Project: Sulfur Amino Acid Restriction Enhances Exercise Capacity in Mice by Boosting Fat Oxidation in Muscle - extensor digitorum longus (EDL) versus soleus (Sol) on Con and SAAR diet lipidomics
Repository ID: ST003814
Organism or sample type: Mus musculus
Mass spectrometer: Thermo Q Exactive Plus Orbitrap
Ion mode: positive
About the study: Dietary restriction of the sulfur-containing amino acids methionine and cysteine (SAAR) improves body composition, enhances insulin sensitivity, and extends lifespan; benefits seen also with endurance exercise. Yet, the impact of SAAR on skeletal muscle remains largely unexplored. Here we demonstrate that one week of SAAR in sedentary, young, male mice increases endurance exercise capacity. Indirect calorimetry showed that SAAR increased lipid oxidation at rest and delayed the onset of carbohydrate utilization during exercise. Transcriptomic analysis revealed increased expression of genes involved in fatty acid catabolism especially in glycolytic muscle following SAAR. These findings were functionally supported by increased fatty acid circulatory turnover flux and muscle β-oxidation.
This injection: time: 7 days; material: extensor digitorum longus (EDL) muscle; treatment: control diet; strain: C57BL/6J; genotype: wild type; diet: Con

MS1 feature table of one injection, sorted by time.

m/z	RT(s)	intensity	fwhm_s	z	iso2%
702.569	999	3.5e5	8	1	-
670.578	999	3.2e5	13	-	-
361.274	999	3.0e5	8	-	-
644.562	1000	1.5e6	15	1	-
712.588	1000	1.4e6	10	1	-
581.635	1000	3.7e5	8	-	-
537.879	1000	2.8e5	102	-	-
337.274	1000	2.6e5	10	-	-
595.651	1001	7.5e5	10	1	-
632.634	1001	5.9e5	11	1	-
911.803	1001	5.4e5	10	1	-
567.478	1001	5.2e5	8	1	-
650.646	1001	4.5e5	15	1	-
387.289	1001	4.5e5	10	-	-
784.623	1001	3.7e5	14	1	-
756.593	1001	3.0e5	11	-	-
484.378	1001	3.0e5	6	-	-
850.653	1001	2.9e5	10	-	-
597.937	1001	2.5e5	95	-	-
806.622	1003	1.4e6	11	1	-
809.586	1003	1.2e6	10	1	-
896.690	1003	1.2e6	8	1	20
719.517	1003	1.1e6	11	1	-
790.656	1003	1.1e6	13	1	-
820.637	1003	8.7e5	13	1	17
910.706	1003	8.7e5	8	1	-
772.274	1003	5.4e5	10	1	-
882.674	1003	5.3e5	8	1	-
866.662	1003	4.8e5	13	1	-
462.431	1003	3.9e5	10	-	-
776.785	1003	3.8e5	13	1	-
826.612	1003	3.4e5	6	-	-
734.812	1003	3.3e5	52	-	-
846.863	1003	2.8e5	18	1	-
626.572	1004	1.3e6	11	1	-
838.713	1004	6.3e5	10	1	29
984.907	1004	4.1e5	11	1	-
926.701	1004	4.0e5	8	1	-
668.655	1004	3.9e5	10	-	-
836.632	1004	3.7e5	10	-	-
857.755	1004	3.3e5	10	1	-
571.355	1004	3.2e5	8	-	-
385.329	1004	2.7e5	130	-	-
508.518	1004	2.6e5	10	-	-
634.614	1006	1.0e6	15	1	-
853.693	1006	6.0e5	11	-	-
523.509	1006	3.4e5	31	-	-
894.739	1006	3.4e5	17	1	-
616.603	1006	3.2e5	14	-	-
646.578	1006	2.8e5	10	-	-
693.544	1006	2.7e5	6	-	-
676.697	1006	2.6e5	14	-	-
988.338	1006	2.5e5	6	-	-
962.323	1007	5.1e5	7	1	66
971.287	1007	4.9e5	10	1	72
808.584	1007	4.7e5	34	-	-
947.287	1007	3.4e5	7	1	-
934.292	1007	3.0e5	6	1	-
802.633	1008	1.0e6	11	1	-
642.510	1008	4.6e5	10	1	-
760.646	1008	4.3e5	10	-	-
283.263	1008	2.6e5	205	-	-
842.708	1010	2.0e6	8	1	-
864.690	1010	6.1e5	8	1	-
824.698	1010	4.9e5	11	1	-
714.604	1010	4.6e5	11	1	-
748.646	1010	4.6e5	10	1	-
468.112	1010	3.7e5	8	-	-
540.536	1010	3.7e5	28	1	-
610.614	1010	3.3e5	21	-	-
654.641	1010	3.1e5	11	-	-
828.650	1011	1.1e6	13	1	18
529.462	1011	7.2e5	8	1	-
740.640	1011	6.6e5	13	1	-
652.588	1011	3.4e5	13	-	-
836.695	1013	1.5e6	8	1	-
706.743	1013	9.0e5	10	1	-
784.765	1013	5.8e5	11	1	-
776.823	1013	3.1e5	11	1	-
912.709	1013	3.0e5	15	1	-
652.660	1013	2.8e5	17	-	-
762.806	1013	2.8e5	8	-	-
814.776	1013	2.7e5	39	1	-
689.717	1013	2.7e5	8	-	-
647.561	1013	2.5e5	6	-	-
652.625	1013	2.5e5	10	-	-
255.211	1014	8.7e5	14	1	-
714.687	1014	6.5e5	14	1	-
555.535	1014	6.2e5	8	1	-
570.546	1014	4.1e5	11	-	-
537.525	1014	3.5e5	10	-	-
798.782	1014	3.5e5	8	1	-
739.413	1014	3.0e5	11	-	-
918.695	1014	2.7e5	7	1	-
575.502	1014	2.7e5	7	-	-
700.589	1014	2.6e5	7	-	-
341.305	1015	1.4e6	14	1	-
709.718	1015	9.9e5	8	1	-
644.596	1015	7.3e5	10	1	-
920.756	1015	5.6e5	24	1	-
894.696	1015	5.3e5	10	1	-
695.703	1015	5.0e5	8	1	-
896.711	1015	4.9e5	13	1	-
723.736	1015	3.4e5	6	-	-
696.651	1017	8.8e5	14	1	-
642.604	1017	6.1e5	8	1	-
597.546	1017	5.3e5	10	1	-
656.526	1017	3.4e5	15	-	-
721.718	1018	1.2e6	11	1	-
619.528	1018	1.1e6	11	1	-
264.268	1018	6.2e5	11	-	-
850.714	1018	6.2e5	14	1	-
594.583	1018	3.9e5	8	-	-
690.567	1018	3.6e5	17	1	-
784.665	1018	3.6e5	7	1	-
628.552	1020	2.5e6	11	1	9
735.734	1020	1.5e6	10	1	-
670.611	1020	1.4e6	10	1	-
826.714	1020	1.4e6	11	1	17
747.734	1020	1.2e6	10	1	-
766.656	1020	1.1e6	13	1	-
535.545	1020	1.1e6	18	1	-
749.751	1020	5.3e5	10	1	-
746.609	1020	3.8e5	10	1	-
848.697	1020	3.3e5	18	1	-
572.447	1020	3.2e5	40	-	-
674.626	1020	3.1e5	10	-	-
693.686	1020	2.9e5	8	-	-
698.630	1020	2.6e5	7	-	-
858.695	1021	2.3e6	11	1	17
581.551	1021	1.8e6	8	1	-
563.540	1021	6.9e5	10	1	-
596.562	1021	6.9e5	11	1	-
266.284	1021	3.8e5	10	-	-
900.730	1021	3.6e5	14	1	-
475.415	1021	3.2e5	8	-	-
666.568	1021	3.1e5	13	-	-
553.575	1021	3.0e5	18	-	-
598.578	1022	3.1e5	17	-	-
645.544	1024	5.3e5	13	-	-
763.469	1024	5.1e5	13	1	-
339.289	1024	4.7e5	14	-	-
623.562	1024	3.6e5	8	-	-
722.666	1025	6.7e5	10	1	-
946.771	1025	4.3e5	22	1	-
856.724	1027	1.5e6	10	1	14
690.604	1027	1.3e6	8	1	-
843.732	1027	1.3e6	11	1	16
605.551	1027	1.1e6	11	1	-
724.646	1027	1.1e6	10	1	-
736.646	1027	1.0e6	22	1	-
792.671	1027	1.0e6	13	1	-
710.629	1027	7.4e5	8	1	-
614.494	1027	5.3e5	10	1	-
682.599	1027	5.0e5	7	-	-
878.706	1027	3.4e5	8	1	-
838.713	1027	3.0e5	8	1	-
738.663	1027	2.9e5	7	1	-
876.729	1028	1.8e6	15	1	-
501.431	1028	1.6e6	10	1	-
549.561	1028	7.6e5	21	1	-
624.629	1028	6.4e5	10	1	-
668.655	1028	4.8e5	11	1	-
385.274	1028	4.5e5	8	-	-
493.296	1028	3.1e5	13	-	-
659.523	1028	3.0e5	6	-	-
445.368	1028	2.5e5	8	-	-
670.577	1029	1.8e6	8	1	-
566.587	1029	6.9e5	24	1	-
592.509	1029	4.5e5	18	1	-
666.604	1031	1.9e6	13	1	-
655.484	1031	8.1e5	10	1	-
926.745	1031	4.3e5	14	1	-
680.655	1031	3.6e5	11	-	-
786.638	1031	3.1e5	8	-	-
846.695	1032	1.4e6	11	1	-
600.478	1034	1.0e6	24	1	-
586.462	1034	9.2e5	11	1	-
758.384	1034	7.6e5	11	1	-
723.734	1034	4.6e5	10	1	-
658.611	1034	4.4e5	8	1	-
747.470	1034	4.2e5	8	1	-
728.584	1034	2.8e5	7	-	-
995.912	1034	2.6e5	11	1	-
835.507	1035	1.3e6	13	1	-
795.629	1035	5.3e5	10	1	-
547.346	1035	4.2e5	8	-	-
628.588	1035	3.7e5	13	-	-
666.568	1035	3.4e5	15	-	-
778.801	1035	3.0e5	11	1	-
840.729	1036	6.8e5	10	1	-
923.774	1036	4.0e5	21	-	-
662.645	1036	3.5e5	11	-	-
894.692	1038	8.3e5	13	1	-
672.594	1038	3.7e5	15	1	-
536.577	1039	2.2e6	8	1	-
834.601	1039	1.9e6	6	-	-
762.661	1039	1.6e6	15	1	-
750.661	1039	1.2e6	14	1	-
808.582	1039	1.2e6	6	-	-
732.555	1039	7.6e5	6	-	-
810.602	1039	7.1e5	6	1	-
708.614	1039	6.5e5	10	1	-
784.587	1039	6.1e5	6	-	-
764.525	1039	5.5e5	71	1	-
954.731	1039	5.2e5	10	-	-
623.682	1039	4.6e5	10	-	-
832.586	1039	4.1e5	21	-	-
685.539	1039	3.8e5	11	-	-
787.604	1039	3.7e5	6	-	-
731.605	1039	3.5e5	18	-	-
748.528	1039	3.3e5	82	-	-
804.553	1039	3.2e5	21	-	-
818.832	1039	3.1e5	14	1	-
762.591	1039	3.1e5	15	-	-
735.574	1039	3.1e5	18	-	-
732.614	1039	3.0e5	8	-	-
790.538	1039	2.9e5	60	-	-
609.666	1039	2.7e5	6	-	-
788.617	1039	2.6e5	38	-	-
924.721	1041	1.5e6	10	1	17
837.616	1041	1.4e6	10	1	20
938.737	1041	9.2e5	10	1	18
922.771	1041	6.7e5	20	-	-
910.705	1041	6.6e5	10	1	-
854.642	1041	5.3e5	8	1	-
571.355	1041	4.2e5	8	-	-
898.726	1042	1.2e6	18	1	-
852.729	1042	1.0e6	14	1	19
551.540	1042	3.5e5	17	1	-
692.583	1043	1.4e6	13	1	-
948.787	1043	6.5e5	21	1	24
955.735	1043	3.8e5	8	-	-
668.583	1045	6.8e5	11	1	-
565.603	1045	4.8e5	8	-	-
598.541	1045	3.9e5	10	-	-
734.630	1045	3.8e5	10	1	-
852.645	1045	2.9e5	8	-	-
788.677	1046	1.0e6	10	1	-
776.677	1046	1.0e6	10	1	-
574.462	1046	9.6e5	28	1	-
490.462	1046	7.4e5	10	1	-
904.906	1046	3.2e5	80	-	-
984.825	1046	2.8e5	20	1	-
818.735	1048	2.5e6	88	1	-
886.750	1048	4.9e5	22	1	-
638.645	1048	4.2e5	15	1	-
630.525	1048	2.6e5	35	-	-
748.791	1049	7.3e5	10	1	-
860.678	1049	5.5e5	20	1	45
670.542	1049	4.3e5	11	1	-
568.567	1049	4.0e5	28	-	-
808.583	1049	3.9e5	22	-	-
837.737	1049	3.2e5	28	-	-
313.274	1050	1.3e6	11	1	-
672.627	1050	6.8e5	10	1	-
751.766	1050	6.0e5	10	-	-
501.430	1050	4.6e5	8	-	-
268.300	1050	4.0e5	8	-	-
767.444	1050	2.9e5	13	-	-
737.750	1052	1.4e6	10	-	-
749.750	1052	8.8e5	8	1	-
723.734	1052	8.2e5	8	1	-
960.823	1052	7.2e5	15	1	-
583.567	1052	5.6e5	10	1	-
795.629	1052	4.3e5	10	1	-
264.268	1052	3.5e5	7	-	-
565.556	1052	3.3e5	10	-	-
634.651	1052	3.1e5	11	1	-
598.577	1052	3.0e5	14	-	-
732.614	1053	1.6e6	11	1	-
694.599	1053	1.3e6	11	1	-
912.766	1053	4.9e5	21	1	-
623.369	1055	2.2e6	8	1	-
590.494	1055	1.6e6	25	1	10
682.430	1055	9.9e5	10	1	-
738.505	1055	6.8e5	8	1	-
341.305	1055	5.7e5	13	-	-
343.055	1055	5.2e5	8	-	-
768.517	1055	4.8e5	10	1	-
737.484	1055	4.5e5	8	1	-
511.243	1055	3.4e5	7	-	-
399.118	1055	3.0e5	6	-	-
701.414	1055	3.0e5	8	-	-
455.180	1055	2.9e5	7	-	-
567.306	1055	2.7e5	7	-	-
761.485	1055	2.6e5	6	-	-
886.726	1056	1.4e6	11	1	18
580.603	1056	8.0e5	17	-	-
563.576	1056	7.6e5	21	1	-
788.750	1056	4.3e5	6	-	-
647.559	1056	3.5e5	11	-	-
463.449	1056	2.9e5	7	-	-
824.655	1057	1.6e6	11	1	21
726.661	1057	1.1e6	10	1	-
648.608	1057	8.6e5	10	1	-
712.645	1057	6.1e5	10	-	-
740.678	1057	4.2e5	8	-	-
609.583	1057	4.1e5	10	1	-
272.245	1057	4.0e5	22	-	-
684.556	1057	3.1e5	15	-	-
974.839	1057	2.7e5	11	1	-
589.481	1059	9.0e5	17	-	-
668.619	1059	8.5e5	13	-	-
650.681	1059	6.5e5	34	-	-
791.500	1059	4.6e5	11	-	-
986.839	1060	8.6e5	15	1	-
720.614	1060	6.8e5	15	1	-
790.704	1060	5.4e5	105	-	-
909.716	1060	5.2e5	14	1	-
494.530	1060	2.9e5	6	-	-
581.606	1060	2.7e5	27	-	-
864.875	1060	2.5e5	15	-	-
738.661	1062	1.6e6	13	1	-
862.750	1062	1.2e6	24	1	-
710.630	1062	8.2e5	8	1	-
754.656	1062	2.8e5	7	-	-
764.676	1063	2.1e6	14	1	-
838.750	1063	1.1e6	21	1	17
766.694	1063	1.0e6	8	1	-
577.592	1063	7.9e5	24	1	-
652.661	1063	6.3e5	10	1	-
854.747	1063	5.9e5	11	1	-
409.331	1063	3.3e5	10	-	-
687.554	1063	3.3e5	10	-	-
570.444	1063	3.0e5	7	-	-
656.542	1063	2.9e5	25	-	-
257.226	1063	2.8e5	39	-	-
696.687	1063	2.7e5	13	-	-
591.397	1064	4.1e5	8	-	-
626.609	1064	3.2e5	18	-	-
892.761	1064	3.0e5	13	-	-
759.672	1066	1.9e6	90	-	-
888.765	1066	1.6e6	20	1	-
935.732	1066	5.9e5	13	1	-
958.808	1066	5.7e5	11	1	-
808.581	1066	3.8e5	25	-	-
820.848	1066	3.7e5	8	-	-
665.700	1066	2.9e5	63	-	-
468.383	1066	2.6e5	6	-	-
529.462	1067	1.6e6	10	1	-
800.655	1067	9.8e5	8	1	-
772.624	1067	7.5e5	8	1	-
594.619	1067	6.7e5	25	1	-
874.727	1067	4.4e5	11	1	-
646.649	1067	3.2e5	10	-	-
863.538	1069	1.3e6	13	1	-
664.661	1069	1.1e6	10	-	-
790.690	1069	1.1e6	11	1	-
826.671	1069	9.8e5	8	1	-
749.548	1069	7.6e5	8	-	-
792.709	1069	6.7e5	10	1	-
736.646	1069	6.6e5	8	1	-
810.494	1069	4.9e5	15	-	-
786.415	1069	4.8e5	14	-	-
784.458	1069	3.7e5	10	-	-
828.688	1069	2.7e5	7	1	-
864.766	1070	1.7e6	25	1	-
778.693	1070	1.6e6	11	1	-
300.232	1070	6.4e5	14	-	-
670.599	1070	4.1e5	10	-	-
269.226	1070	3.0e5	21	-	-
713.569	1070	3.0e5	6	-	-
918.777	1070	3.0e5	13	1	-
834.717	1070	2.9e5	25	-	-
930.958	1070	2.8e5	17	1	-
786.653	1071	9.2e5	10	1	-
699.548	1071	7.0e5	10	1	-
800.669	1071	5.9e5	8	1	-
699.603	1071	4.4e5	129	-	-
314.248	1071	3.8e5	14	-	-
860.880	1071	3.2e5	11	-	-
828.651	1071	2.8e5	10	-	-
900.742	1073	2.3e6	11	1	22
914.781	1073	1.4e6	15	1	-
896.750	1073	3.6e5	10	1	-
423.456	1073	3.3e5	11	-	-
572.525	1073	3.0e5	15	-	-
819.626	1074	9.9e5	10	1	-
962.839	1074	4.9e5	15	1	28
843.706	1074	3.7e5	10	-	-
842.702	1074	3.5e5	10	-	-
910.750	1074	3.1e5	14	-	-
602.494	1077	2.5e6	20	1	-
588.478	1077	2.0e6	29	-	-
271.242	1077	1.8e6	38	-	-
696.614	1077	1.2e6	10	1	-
732.617	1077	8.2e5	10	1	-
911.731	1077	5.1e5	13	1	-
522.561	1077	3.9e5	8	-	-
816.708	1077	3.8e5	8	1	-
804.706	1077	3.7e5	10	1	-
628.588	1077	3.2e5	7	-	-
670.557	1077	3.0e5	32	-	-
956.792	1077	2.7e5	27	1	-
988.855	1078	7.9e5	14	1	23
976.855	1078	2.5e5	10	1	-
798.640	1080	5.2e5	10	1	-
860.733	1080	5.0e5	22	1	-
746.630	1080	4.7e5	13	1	-
